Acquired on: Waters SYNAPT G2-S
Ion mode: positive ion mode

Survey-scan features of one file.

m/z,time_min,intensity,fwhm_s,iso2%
195.123,14.33,8.1e2,9,-
892.412,14.33,7.8e2,42,-
456.366,14.33,6.8e2,6,-
591.387,14.33,5.9e2,13,-
421.351,14.33,5.8e2,15,-
642.324,14.33,5.1e2,16,-
390.198,14.33,5.1e2,32,-
405.355,14.33,4.9e2,8,-
373.042,14.33,4.2e2,17,-
377.326,14.33,4.1e2,22,-
751.230,14.34,4.2e2,23,-
634.255,14.34,4.0e2,17,-
301.005,14.34,3.7e2,21,-
313.023,14.34,3.4e2,17,-
456.185,14.34,3.0e2,11,-
967.472,14.36,8.8e2,33,-
811.514,14.36,8.3e2,6,-
818.409,14.36,5.5e2,80,-
419.372,14.36,5.1e2,4,-
853.564,14.36,4.0e2,8,-
151.097,14.36,3.8e2,11,-
749.254,14.36,3.7e2,16,-
720.299,14.36,3.4e2,9,-
791.320,14.38,5.8e2,10,-
664.453,14.38,3.7e2,5,-
149.024,14.38,2.6e2,8,-
242.031,14.39,4.8e2,13,-
870.365,14.39,4.3e2,16,-
902.669,14.39,3.4e2,10,-
229.002,14.39,2.8e2,11,-
767.488,14.41,8.9e2,5,-
730.566,14.41,6.9e2,7,-
613.316,14.41,6.9e2,11,-
327.233,14.41,3.0e2,10,-
366.408,14.43,7.9e2,11,-
503.334,14.43,7.0e2,15,-
539.258,14.43,5.0e2,13,-
888.318,14.43,4.7e2,7,-
687.309,14.43,4.2e2,39,-
1160.584,14.43,3.2e2,9,-
376.201,14.43,3.1e2,22,-
674.191,14.43,2.4e2,9,-
373.185,14.45,7.7e2,5,-
595.212,14.45,7.5e2,10,-
637.303,14.45,6.7e2,4,-
375.198,14.45,6.0e2,9,-
892.420,14.45,4.1e2,6,-
409.358,14.45,3.8e2,13,-
768.193,14.45,3.6e2,6,-
969.472,14.45,3.5e2,14,-
672.281,14.45,3.4e2,16,-
947.282,14.45,3.2e2,12,-
729.159,14.45,2.9e2,22,-
741.237,14.45,2.9e2,6,-
967.484,14.46,6.4e2,10,-
228.102,14.46,5.1e2,7,-
360.166,14.46,5.0e2,8,-
140.002,14.46,4.5e2,30,-
669.203,14.46,4.5e2,9,-
763.331,14.46,3.3e2,11,-
788.605,14.48,9.2e2,22,-
927.447,14.48,7.9e2,56,-
586.300,14.48,5.9e2,8,-
723.465,14.48,5.5e2,3,-
306.278,14.48,4.8e2,11,-
545.454,14.48,4.4e2,11,-
242.034,14.48,4.4e2,7,-
896.387,14.48,2.8e2,8,-
654.343,14.50,7.8e2,7,-
607.353,14.50,7.5e2,5,-
749.375,14.50,5.3e2,12,-
400.182,14.50,5.2e2,13,-
577.247,14.50,5.0e2,6,-
581.463,14.50,4.7e2,9,-
430.212,14.50,3.9e2,10,-
762.379,14.50,3.4e2,12,-
593.238,14.50,3.2e2,7,-
286.310,14.50,2.0e2,10,-
374.159,14.51,8.2e2,6,-
124.965,14.51,5.3e2,14,-
240.232,14.51,2.6e2,20,-
111.092,14.51,2.4e2,24,-
847.279,14.54,6.3e2,7,-
240.095,14.54,6.2e2,6,-
654.512,14.54,5.4e2,6,-
926.454,14.54,5.3e2,7,-
670.196,14.54,4.6e2,11,-
416.131,14.54,3.3e2,15,-
473.100,14.54,3.2e2,17,-
168.020,14.54,2.5e2,11,-
654.223,14.54,1.8e2,13,-
1138.831,14.56,2.8e2,14,-
585.308,14.58,8.3e2,6,-
538.243,14.58,5.2e2,6,-
493.113,14.59,9.1e2,11,-
537.436,14.59,3.5e2,12,-
157.044,14.59,2.7e2,22,-
653.175,14.61,5.2e2,9,-
297.096,14.61,3.6e2,6,-
484.198,14.61,2.0e2,18,-
150.113,14.63,8.3e2,20,-
615.485,14.63,5.2e2,7,-
537.262,14.63,4.4e2,8,-
399.163,14.65,7.8e2,7,-
110.072,14.68,3.6e2,10,-
653.220,14.68,2.5e2,8,-
361.369,14.68,2.1e2,11,-
121.039,14.70,1.9e2,12,-
493.106,14.73,5.3e2,5,-
156.076,14.73,2.6e2,13,-
536.257,14.77,7.0e2,6,-
210.992,14.78,1.2e2,9,-
275.076,14.81,2.4e2,8,-
212.970,14.83,1.8e2,11,-
476.136,14.86,5.9e2,7,-
554.463,14.86,4.2e2,8,-
295.083,14.86,1.6e2,8,-
